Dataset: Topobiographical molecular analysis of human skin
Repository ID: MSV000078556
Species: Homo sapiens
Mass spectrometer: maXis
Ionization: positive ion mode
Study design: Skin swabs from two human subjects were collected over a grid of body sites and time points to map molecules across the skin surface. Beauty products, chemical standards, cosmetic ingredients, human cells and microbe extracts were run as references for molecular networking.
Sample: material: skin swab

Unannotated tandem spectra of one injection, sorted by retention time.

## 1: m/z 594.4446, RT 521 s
591.464 [100];
591.965 [99];
594.444 [91];
592.464 [69];
582.948 [30];
173.151 [27];
115.111 [17];
583.452 [17];
591.393 [12];
590.893 [10]

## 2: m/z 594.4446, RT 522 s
591.963 [100];
592.464 [79];
591.459 [77];
594.439 [70];
583.448 [28];
173.154 [11];
591.389 [10];
583.958 [10];
591.895 [10];
227.199 [9]

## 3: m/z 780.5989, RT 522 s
780.594 [100];
173.151 [10];
117.089 [10];
115.111 [8];
231.195 [7];
175.131 [6];
485.346 [5];
772.079 [5];
405.313 [4];
174.157 [4]

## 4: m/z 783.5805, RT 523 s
781.094 [100];
781.590 [71];
780.593 [71];
783.571 [63];
173.151 [18];
117.090 [8];
175.131 [7];
115.111 [7];
233.172 [6];
231.193 [6]

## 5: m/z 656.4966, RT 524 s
656.494 [100];
582.400 [26];
654.466 [20];
647.986 [19];
590.900 [18];
591.390 [18];
652.996 [17];
653.475 [17];
652.945 [16];
215.164 [15]

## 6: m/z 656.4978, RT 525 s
656.494 [100];
648.482 [16];
653.959 [15];
157.123 [15];
117.089 [13];
233.168 [12];
654.954 [12];
582.905 [10];
647.985 [9];
384.272 [8]

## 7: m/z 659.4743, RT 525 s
656.998 [100];
656.494 [51];
659.472 [24];
657.496 [22];
648.487 [15];
175.133 [14];
647.977 [13];
157.119 [12];
456.071 [12];
107.963 [10]

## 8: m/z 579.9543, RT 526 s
577.446 [100];
577.950 [63];
568.934 [42];
578.448 [34];
569.436 [26];
173.153 [26];
571.410 [16];
571.912 [16];
115.111 [12];
231.195 [12]

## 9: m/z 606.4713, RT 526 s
606.467 [100];
598.455 [48];
597.952 [28];
173.149 [27];
601.437 [26];
117.087 [25];
600.437 [19];
598.959 [19];
233.166 [16];
603.421 [14]

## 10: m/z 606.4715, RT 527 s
606.465 [100];
597.954 [29];
598.457 [23];
117.089 [17];
598.949 [11];
233.174 [11];
115.110 [9];
599.449 [8];
299.244 [7];
269.718 [6]

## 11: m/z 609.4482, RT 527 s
606.468 [100];
606.968 [97];
609.444 [82];
607.468 [51];
598.455 [28];
173.152 [19];
597.952 [17];
601.424 [14];
598.961 [12];
600.430 [12]

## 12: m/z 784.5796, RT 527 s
783.072 [100];
781.094 [49];
781.595 [41];
784.572 [31];
782.094 [26];
782.591 [20];
780.592 [18];
173.152 [10];
117.090 [8];
233.171 [4]

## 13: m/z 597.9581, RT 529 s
597.953 [100];
173.152 [48];
298.740 [29];
269.717 [25];
115.111 [25];
289.237 [23];
231.193 [23];
328.267 [20];
327.757 [19];
299.239 [19]

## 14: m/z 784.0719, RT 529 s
781.095 [100];
781.594 [70];
780.592 [66];
784.073 [64];
782.096 [38];
117.089 [13];
173.152 [12];
115.110 [10];
365.132 [8];
772.577 [8]

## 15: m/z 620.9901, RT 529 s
620.983 [100];
619.412 [27];
618.433 [22];
115.113 [19];
233.170 [17];
612.966 [16];
173.154 [16];
617.932 [15];
597.943 [13];
612.479 [13]

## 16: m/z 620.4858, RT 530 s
620.482 [100];
617.434 [25];
617.934 [12];
597.947 [7];
115.112 [7];
618.437 [6];
611.973 [5];
117.089 [5];
612.476 [5];
157.122 [5]

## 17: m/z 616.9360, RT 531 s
616.932 [100];
613.428 [23];
608.921 [20];
608.413 [18];
611.972 [18];
612.939 [17];
614.478 [16];
173.152 [15];
231.197 [13];
174.161 [12]

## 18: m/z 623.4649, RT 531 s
620.985 [100];
620.485 [96];
623.462 [55];
621.484 [45];
619.905 [14];
612.471 [13];
117.090 [10];
173.153 [10];
231.193 [9];
620.412 [9]

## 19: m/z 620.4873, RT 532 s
620.483 [100];
617.931 [17];
618.444 [9];
611.967 [9];
617.437 [8];
616.935 [7];
612.470 [6];
173.153 [6];
117.091 [6];
598.450 [5]

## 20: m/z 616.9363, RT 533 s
616.933 [100];
611.968 [20];
173.152 [16];
608.917 [13];
613.430 [12];
612.467 [11];
613.930 [9];
614.484 [8];
608.418 [8];
115.110 [6]

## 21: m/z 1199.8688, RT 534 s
1199.853 [100];
1195.909 [36];
1196.911 [24];
1194.894 [20];
611.927 [11];
1197.898 [9];
107.971 [9];
365.297 [7];
611.411 [7];
998.655 [7]

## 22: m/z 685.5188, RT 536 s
685.515 [100];
611.422 [31];
683.482 [20];
611.935 [19];
677.502 [19];
682.986 [16];
682.900 [14];
215.160 [13];
612.922 [12];
233.178 [12]

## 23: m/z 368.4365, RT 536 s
366.136 [100];
189.164 [21];
366.287 [19];
366.355 [18]

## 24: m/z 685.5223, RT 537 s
683.483 [100];
677.507 [81];
611.429 [67];
682.981 [63];
157.120 [52];
678.000 [52];
676.997 [40];
612.423 [33];
432.265 [32];
682.000 [27]

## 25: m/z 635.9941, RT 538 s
627.475 [100];
356.779 [90];
626.979 [76];
629.960 [61];
627.973 [58];
628.475 [49];
117.089 [48];
175.126 [45];
464.354 [42];
263.188 [38]

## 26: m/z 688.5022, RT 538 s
686.018 [100];
688.498 [50];
685.517 [49];
686.507 [20];
233.173 [17];
157.119 [14];
124.072 [10];
386.262 [10];
590.388 [9];
679.472 [9]

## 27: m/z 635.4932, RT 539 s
635.489 [100];
626.976 [12];
627.478 [10];
175.131 [4];
173.153 [4];
301.215 [4];
627.976 [4];
629.946 [3];
269.717 [3];
233.174 [3]

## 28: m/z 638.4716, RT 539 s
635.488 [100];
635.989 [93];
638.468 [69];
636.496 [49];
626.978 [24];
627.474 [21];
173.153 [16];
115.109 [14];
117.090 [13];
627.976 [9]

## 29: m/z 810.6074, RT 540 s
810.604 [100];
233.174 [33];
117.088 [26];
175.127 [15];
505.333 [13];
291.214 [12];
117.054 [11];
137.105 [11];
622.426 [11];
681.482 [10]

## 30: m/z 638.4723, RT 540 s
635.488 [100];
638.467 [94];
635.989 [68];
636.490 [46];
626.975 [18];
627.473 [15];
117.089 [14];
627.976 [11];
173.152 [11];
231.194 [8]

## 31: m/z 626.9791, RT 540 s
626.975 [100];
173.152 [57];
298.739 [37];
115.112 [34];
231.194 [31];
117.090 [30];
327.757 [17];
530.910 [17];
233.174 [16];
356.774 [16]

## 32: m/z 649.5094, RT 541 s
649.504 [100];
337.102 [49];
645.949 [21];
646.457 [17];
647.463 [16];
641.495 [11];
640.992 [11];
646.803 [11];
173.152 [9];
331.240 [9]

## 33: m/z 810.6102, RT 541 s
810.609 [100];
175.131 [27];
117.090 [19];
447.294 [15];
311.224 [13];
640.447 [13];
233.172 [12];
448.300 [11];
173.150 [11];
332.138 [11]

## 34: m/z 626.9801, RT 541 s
626.978 [100];
173.152 [42];
231.194 [32];
115.112 [30];
299.240 [28];
298.739 [25];
233.173 [20];
269.717 [20];
356.781 [14];
175.131 [13]

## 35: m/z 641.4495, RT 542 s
637.969 [100];
638.470 [100];
638.970 [56];
641.449 [28];
639.470 [21];
173.152 [8];
629.957 [8];
115.113 [5];
629.455 [5];
272.197 [5]

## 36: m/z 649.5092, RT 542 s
649.505 [100];
646.455 [11];
645.956 [8];
646.952 [7];
173.153 [7];
647.449 [6];
337.105 [4];
637.440 [4];
117.088 [3];
641.495 [3]

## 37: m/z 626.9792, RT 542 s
626.974 [100];
173.152 [60];
115.110 [35];
231.194 [30];
298.740 [30];
269.719 [26];
117.090 [21];
233.173 [15];
272.196 [14];
327.762 [14]

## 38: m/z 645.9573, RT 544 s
645.952 [100];
642.457 [19];
173.153 [17];
641.947 [15];
117.090 [10];
637.434 [8];
640.992 [8];
641.479 [7];
174.154 [6];
643.437 [6]

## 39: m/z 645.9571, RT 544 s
645.953 [100];
640.988 [15];
173.151 [14];
642.446 [10];
641.956 [7];
641.501 [6];
115.110 [6];
638.441 [6];
231.195 [6];
637.435 [5]

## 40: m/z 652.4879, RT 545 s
650.005 [100];
649.505 [78];
650.509 [46];
652.482 [40];
173.152 [8];
648.933 [7];
640.994 [7];
649.428 [6];
117.089 [6];
641.488 [5]

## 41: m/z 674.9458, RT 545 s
640.442 [100];
640.945 [65];
641.449 [38];
365.131 [30];
337.102 [13];
626.956 [12];
641.952 [12];
654.941 [12];
672.505 [12];
665.443 [10]

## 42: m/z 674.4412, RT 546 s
640.444 [100];
640.946 [87];
671.503 [38];
641.449 [33];
365.131 [20];
641.961 [16];
672.503 [15];
173.152 [15];
671.998 [13];
337.098 [12]

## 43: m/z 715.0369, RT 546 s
640.444 [100];
712.011 [57];
640.945 [50];
712.504 [48];
715.041 [47];
713.500 [41];
641.445 [33];
713.013 [32];
291.213 [29];
669.407 [29]

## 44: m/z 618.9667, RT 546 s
173.152 [100];
115.111 [54];
175.131 [46];
233.173 [43];
231.194 [42];
291.216 [38];
349.256 [34];
117.089 [31];
407.299 [28];
465.337 [15]

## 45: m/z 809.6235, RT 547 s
809.615 [100];
640.442 [27];
173.152 [20];
117.091 [17];
640.952 [12];
115.110 [11];
233.168 [9];
641.449 [9];
255.174 [7];
801.606 [7]

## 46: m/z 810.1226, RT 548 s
810.116 [100];
115.110 [18];
233.174 [14];
640.446 [14];
117.090 [14];
173.153 [13];
175.133 [11];
231.196 [7];
648.434 [7];
503.351 [6]

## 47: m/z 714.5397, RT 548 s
714.537 [100];
640.441 [16];
712.502 [16];
157.125 [14];
711.990 [14];
117.090 [13];
215.166 [12];
712.985 [12];
640.947 [11];
557.352 [9]

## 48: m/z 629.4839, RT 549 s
627.478 [100];
626.974 [89];
173.152 [71];
233.176 [36];
301.214 [33];
231.194 [32];
627.980 [31];
269.717 [26];
115.111 [25];
298.737 [19]

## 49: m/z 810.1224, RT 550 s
810.117 [100];
173.153 [18];
115.111 [18];
117.091 [12];
231.194 [10];
801.106 [6];
159.138 [5];
808.522 [5];
291.212 [5];
640.940 [4]

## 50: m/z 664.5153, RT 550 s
664.509 [100];
662.491 [15];
175.130 [13];
656.499 [10];
173.152 [9];
115.110 [8];
231.196 [7];
655.994 [7];
661.551 [6];
556.677 [6]

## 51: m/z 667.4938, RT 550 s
664.506 [100];
665.011 [69];
665.509 [65];
667.488 [36];
655.991 [26];
173.152 [21];
199.167 [14];
231.194 [12];
117.090 [10];
311.220 [8]

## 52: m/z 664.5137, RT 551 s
664.509 [100];
655.996 [12];
173.154 [9];
656.495 [6];
658.470 [6];
269.715 [5];
656.999 [5];
301.214 [4];
117.090 [4];
233.175 [4]

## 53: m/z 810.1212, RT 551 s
810.117 [100];
173.152 [20];
115.111 [14];
117.089 [13];
231.192 [12];
175.133 [8];
233.173 [6];
735.511 [6];
234.177 [6];
801.611 [6]

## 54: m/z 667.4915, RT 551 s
664.511 [100];
665.011 [94];
667.488 [55];
665.515 [36];
656.502 [12];
173.152 [11];
656.001 [10];
657.001 [8];
289.239 [6];
298.737 [6]

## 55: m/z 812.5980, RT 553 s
809.612 [100];
810.116 [97];
812.594 [55];
810.618 [45];
173.152 [28];
115.110 [11];
231.195 [11];
117.090 [7];
175.131 [5];
291.218 [5]

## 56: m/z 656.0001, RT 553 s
655.996 [100];
173.152 [44];
231.195 [31];
115.113 [30];
298.739 [30];
233.176 [22];
385.805 [21];
117.090 [19];
327.763 [16];
269.720 [15]

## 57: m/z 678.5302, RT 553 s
678.525 [100];
365.134 [65];
337.101 [32];
674.977 [20];
366.140 [18];
670.499 [17];
675.970 [17];
675.476 [16];
640.947 [11];
656.014 [10]

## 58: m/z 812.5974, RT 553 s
810.116 [100];
809.613 [91];
810.617 [77];
812.594 [74];
173.152 [17];
115.111 [11];
231.194 [8];
233.174 [6];
175.135 [5];
232.197 [4]

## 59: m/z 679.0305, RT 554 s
679.026 [100];
365.134 [36];
337.104 [17];
677.457 [11];
676.479 [10];
675.478 [9];
366.137 [8];
676.659 [8];
670.014 [8];
674.974 [7]

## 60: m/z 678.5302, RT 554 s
678.524 [100];
365.133 [35];
337.107 [26];
675.477 [17];
674.972 [16];
675.977 [16];
676.472 [12];
670.002 [12];
366.137 [10];
173.151 [9]

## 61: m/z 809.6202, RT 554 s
809.611 [100];
173.152 [23];
115.109 [15];
117.089 [8];
175.132 [6];
174.154 [5];
231.195 [4];
801.101 [4];
289.239 [4];
232.193 [3]

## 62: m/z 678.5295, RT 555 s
678.523 [100];
365.134 [26];
675.476 [21];
674.975 [19];
675.972 [17];
676.476 [11];
670.007 [9];
173.151 [7];
337.103 [6];
366.134 [6]

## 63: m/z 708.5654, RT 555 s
227.199 [100];
708.561 [82];
228.204 [26];
365.134 [16];
366.146 [10];
669.459 [8];
705.466 [6];
200.862 [5];
293.902 [5];
215.139 [5]

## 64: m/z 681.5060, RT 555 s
679.026 [100];
678.525 [74];
681.501 [57];
679.525 [49];
365.134 [18];
115.109 [9];
677.944 [8];
231.189 [7];
117.089 [6];
677.442 [6]

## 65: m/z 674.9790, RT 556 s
674.972 [100];
671.472 [24];
115.111 [22];
670.967 [18];
670.003 [16];
117.092 [13];
173.150 [12];
365.132 [11];
671.972 [11];
666.957 [9]

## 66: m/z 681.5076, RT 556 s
679.026 [100];
678.524 [100];
679.527 [48];
681.504 [43];
365.134 [19];
678.456 [13];
173.151 [12];
670.014 [8];
337.100 [7];
115.110 [6]

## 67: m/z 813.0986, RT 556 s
810.114 [100];
809.612 [99];
810.618 [83];
813.092 [74];
173.152 [34];
811.117 [25];
115.109 [15];
231.193 [11];
117.090 [10];
175.131 [8]

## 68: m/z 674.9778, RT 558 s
674.972 [100];
671.469 [18];
670.965 [12];
670.007 [10];
173.151 [10];
117.090 [9];
365.134 [6];
672.477 [6];
671.974 [6];
666.455 [6]

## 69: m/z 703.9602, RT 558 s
669.464 [100];
669.966 [69];
670.462 [49];
365.134 [36];
701.494 [16];
670.967 [15];
700.512 [15];
701.033 [11];
183.074 [10];
669.769 [10]

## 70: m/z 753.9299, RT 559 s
669.460 [100];
669.965 [65];
670.472 [31];
670.972 [20];
749.998 [12];
671.473 [11];
750.346 [11];
750.555 [11];
669.339 [11];
256.089 [10]

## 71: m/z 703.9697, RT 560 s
669.462 [100];
669.957 [55];
365.133 [45];
670.472 [37];
701.008 [19];
670.970 [18];
366.138 [16];
703.967 [14];
700.521 [14];
502.342 [11]

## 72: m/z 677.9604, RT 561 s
173.153 [100];
231.195 [83];
677.952 [45];
289.236 [30];
115.109 [30];
251.162 [28];
365.129 [28];
675.473 [25];
674.974 [23];
670.008 [23]

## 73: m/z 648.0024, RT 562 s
173.152 [100];
117.090 [53];
175.133 [44];
231.190 [40];
337.106 [39];
233.180 [33];
349.257 [30];
174.154 [29];
291.213 [27];
115.111 [27]

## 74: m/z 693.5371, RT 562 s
173.151 [100];
691.509 [90];
659.464 [73];
365.137 [63];
680.457 [60];
685.530 [58];
671.834 [54];
95.087 [52];
118.100 [52];
581.740 [52]

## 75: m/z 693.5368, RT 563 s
693.531 [100];
173.151 [9];
685.021 [6];
686.031 [5];
115.109 [5];
685.515 [5];
231.193 [5];
233.172 [4];
687.008 [4];
269.716 [4]

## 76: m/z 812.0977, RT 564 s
810.114 [100];
809.614 [98];
812.092 [87];
173.153 [29];
115.112 [10];
365.134 [10];
231.195 [8];
233.175 [7];
117.089 [6];
174.158 [6]

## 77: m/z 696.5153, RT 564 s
693.533 [100];
694.032 [91];
696.511 [49];
694.535 [44];
173.152 [21];
685.519 [9];
686.012 [8];
685.016 [6];
117.090 [6];
269.715 [6]

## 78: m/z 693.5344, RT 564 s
693.533 [100];
685.012 [8];
685.516 [6];
115.111 [5];
173.152 [5];
231.194 [5];
117.090 [3];
233.172 [3];
686.023 [3];
269.716 [2]

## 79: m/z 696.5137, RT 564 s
693.531 [100];
694.034 [96];
696.511 [67];
694.535 [42];
173.152 [11];
115.110 [11];
685.013 [10];
231.194 [9];
117.090 [9];
685.527 [7]

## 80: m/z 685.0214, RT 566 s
685.016 [100];
173.153 [56];
298.735 [33];
299.244 [32];
272.196 [30];
231.194 [27];
233.173 [26];
356.779 [25];
680.458 [21];
115.111 [19]

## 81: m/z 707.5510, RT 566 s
707.544 [100];
365.135 [67];
704.494 [38];
703.993 [35];
366.136 [29];
173.152 [22];
705.491 [13];
704.998 [13];
705.800 [12];
251.197 [11]

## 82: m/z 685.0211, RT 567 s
685.017 [100];
173.153 [33];
231.195 [23];
115.110 [16];
327.760 [16];
269.718 [14];
233.173 [12];
289.234 [9];
301.215 [7];
298.736 [7]

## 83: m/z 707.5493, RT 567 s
707.545 [100];
704.494 [19];
703.998 [18];
365.134 [17];
704.993 [17];
173.153 [7];
366.141 [6];
705.498 [6];
117.091 [6];
323.295 [5]

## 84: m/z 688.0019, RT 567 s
685.017 [100];
685.519 [72];
686.018 [35];
173.153 [31];
269.718 [26];
231.194 [24];
115.111 [23];
687.998 [21];
298.736 [20];
233.173 [17]

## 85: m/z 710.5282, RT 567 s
708.049 [100];
707.544 [100];
710.523 [38];
708.546 [37];
365.131 [13];
706.976 [8];
173.152 [8];
707.479 [8];
115.113 [7];
231.193 [7]

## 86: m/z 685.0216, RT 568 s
685.016 [100];
173.152 [57];
231.194 [36];
269.717 [26];
298.740 [22];
117.090 [20];
233.173 [18];
115.110 [16];
214.154 [14];
327.759 [13]

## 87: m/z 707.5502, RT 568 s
707.546 [100];
704.997 [24];
704.490 [20];
703.995 [17];
365.135 [14];
117.089 [7];
705.501 [7];
233.174 [6];
699.032 [6];
706.005 [5]

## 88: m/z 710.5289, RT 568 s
707.545 [100];
708.047 [88];
708.549 [43];
710.520 [35];
115.111 [10];
173.151 [8];
365.134 [8];
706.974 [7];
117.089 [7];
231.190 [7]

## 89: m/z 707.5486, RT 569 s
707.547 [100];
704.495 [20];
703.995 [16];
705.001 [11];
365.135 [10];
705.497 [8];
699.027 [6];
115.110 [6];
366.132 [5];
173.152 [5]

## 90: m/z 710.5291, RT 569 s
707.547 [100];
708.047 [82];
708.550 [40];
710.525 [39];
365.134 [16];
173.152 [11];
706.976 [10];
115.111 [8];
707.476 [6];
366.138 [5]

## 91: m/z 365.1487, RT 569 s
243.096 [100];
141.109 [70]

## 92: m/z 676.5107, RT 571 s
173.153 [100];
365.134 [86];
231.191 [80];
233.177 [43];
115.110 [38];
175.132 [26];
337.105 [22];
117.090 [22];
289.234 [22];
176.136 [17]

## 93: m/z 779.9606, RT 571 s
698.483 [100];
698.989 [73];
699.484 [60];
696.511 [38];
696.006 [36];
697.005 [18];
777.523 [13];
700.501 [12];
699.991 [11];
706.490 [11]

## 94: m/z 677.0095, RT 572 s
173.153 [100];
231.194 [54];
175.132 [54];
365.136 [35];
115.111 [34];
174.155 [32];
337.104 [24];
232.197 [21];
291.217 [21];
289.236 [18]

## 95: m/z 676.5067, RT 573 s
173.154 [100];
337.101 [80];
365.136 [76];
117.090 [75];
231.192 [47];
115.111 [43];
291.213 [40];
233.173 [37];
676.508 [35];
175.131 [34]

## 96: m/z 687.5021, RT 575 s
685.017 [100];
173.152 [99];
685.520 [88];
687.493 [37];
231.193 [32];
115.111 [28];
298.738 [25];
233.173 [23];
327.757 [23];
272.194 [23]

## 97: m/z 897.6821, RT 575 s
897.669 [100];
117.089 [44];
173.151 [38];
233.170 [32];
349.255 [29];
698.495 [27];
447.274 [26];
115.074 [25];
175.129 [25];
115.113 [21]

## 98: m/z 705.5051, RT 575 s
703.996 [100];
365.136 [89];
705.497 [56];
173.153 [29];
115.111 [27];
703.851 [26];
703.506 [23];
117.091 [20];
699.025 [19];
685.018 [18]

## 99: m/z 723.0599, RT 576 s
723.055 [100];
173.152 [18];
714.538 [11];
115.109 [10];
721.517 [9];
714.042 [9];
721.314 [8];
305.237 [8];
557.337 [8];
720.885 [7]

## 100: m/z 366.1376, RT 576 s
366.136 [100];
216.925 [8];
275.086 [8];
301.867 [8];
341.853 [8];
243.090 [7];
303.125 [7]

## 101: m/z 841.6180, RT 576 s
838.635 [100];
839.138 [98];
841.610 [96];
839.638 [43];
173.153 [36];
233.173 [31];
115.112 [17];
837.539 [17];
203.168 [12];
157.122 [12]

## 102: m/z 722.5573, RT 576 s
722.552 [100];
173.152 [7];
117.092 [5];
720.699 [4];
714.034 [3];
231.195 [3];
715.052 [3];
115.110 [3];
290.246 [3];
719.534 [3]

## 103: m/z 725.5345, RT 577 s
723.053 [100];
722.550 [73];
725.527 [53];
723.553 [37];
173.151 [13];
117.090 [11];
715.038 [7];
714.546 [6];
115.109 [5];
214.154 [4]

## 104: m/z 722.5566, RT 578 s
722.552 [100];
173.152 [10];
115.111 [8];
117.088 [7];
714.035 [5];
714.543 [4];
231.192 [3];
233.175 [3];
175.132 [3];
715.043 [3]

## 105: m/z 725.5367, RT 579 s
723.053 [100];
722.552 [84];
725.530 [51];
723.553 [49];
173.152 [15];
115.111 [8];
117.090 [7];
714.035 [6];
714.536 [5];
715.034 [4]

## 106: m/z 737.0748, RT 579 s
737.067 [100];
173.152 [14];
735.502 [13];
227.202 [13];
734.025 [13];
734.528 [13];
734.584 [10];
733.523 [10];
175.131 [9];
445.332 [8]

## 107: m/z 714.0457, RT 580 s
714.035 [100];
173.150 [50];
231.195 [31];
117.089 [24];
269.719 [21];
327.758 [19];
289.235 [18];
298.737 [17];
233.172 [15];
115.112 [14]

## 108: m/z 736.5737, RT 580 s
736.564 [100];
733.518 [33];
733.015 [27];
734.013 [21];
734.520 [12];
734.579 [12];
171.144 [9];
117.089 [8];
133.086 [8];
734.312 [7]

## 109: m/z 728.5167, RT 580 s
725.529 [100];
725.028 [63];
726.030 [62];
728.508 [29];
726.532 [24];
173.151 [8];
724.551 [4];
231.191 [4];
115.111 [3];
717.012 [2]

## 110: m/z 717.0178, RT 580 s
714.034 [100];
714.539 [97];
173.154 [69];
715.034 [63];
231.193 [48];
233.174 [39];
717.018 [32];
117.090 [27];
365.787 [23];
269.717 [21]

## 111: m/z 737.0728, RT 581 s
737.068 [100];
733.519 [21];
734.017 [15];
734.513 [13];
735.495 [12];
117.092 [11];
115.112 [10];
173.152 [9];
733.022 [6];
730.385 [5]

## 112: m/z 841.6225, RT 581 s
839.137 [100];
841.618 [93];
838.633 [87];
839.640 [67];
173.152 [31];
117.088 [26];
115.110 [18];
231.193 [11];
115.072 [9];
838.768 [7]

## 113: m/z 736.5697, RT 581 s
736.564 [100];
733.515 [27];
733.017 [21];
173.153 [12];
734.022 [12];
734.525 [8];
117.090 [6];
729.346 [4];
115.111 [4];
231.194 [4]

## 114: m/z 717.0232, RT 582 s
714.036 [100];
714.537 [87];
173.152 [45];
231.194 [32];
715.037 [32];
115.111 [27];
117.090 [22];
243.175 [21];
269.716 [21];
298.738 [21]

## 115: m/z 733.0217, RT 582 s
733.019 [100];
173.151 [34];
729.014 [30];
729.510 [16];
728.520 [16];
730.521 [15];
231.191 [13];
281.180 [12];
233.175 [11];
115.108 [10]

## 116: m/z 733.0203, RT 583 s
733.012 [100];
729.012 [38];
729.511 [15];
728.507 [12];
173.151 [12];
728.060 [11];
115.111 [9];
730.538 [6];
714.030 [6];
730.013 [6]

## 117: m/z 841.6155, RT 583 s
839.137 [100];
838.632 [82];
841.610 [74];
839.637 [63];
173.151 [28];
115.110 [17];
231.193 [15];
233.173 [10];
727.510 [10];
117.088 [8]

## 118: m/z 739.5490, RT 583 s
737.067 [100];
736.567 [67];
737.568 [42];
739.547 [29];
736.498 [13];
173.153 [10];
115.110 [7];
735.991 [7];
714.044 [5];
174.148 [4]
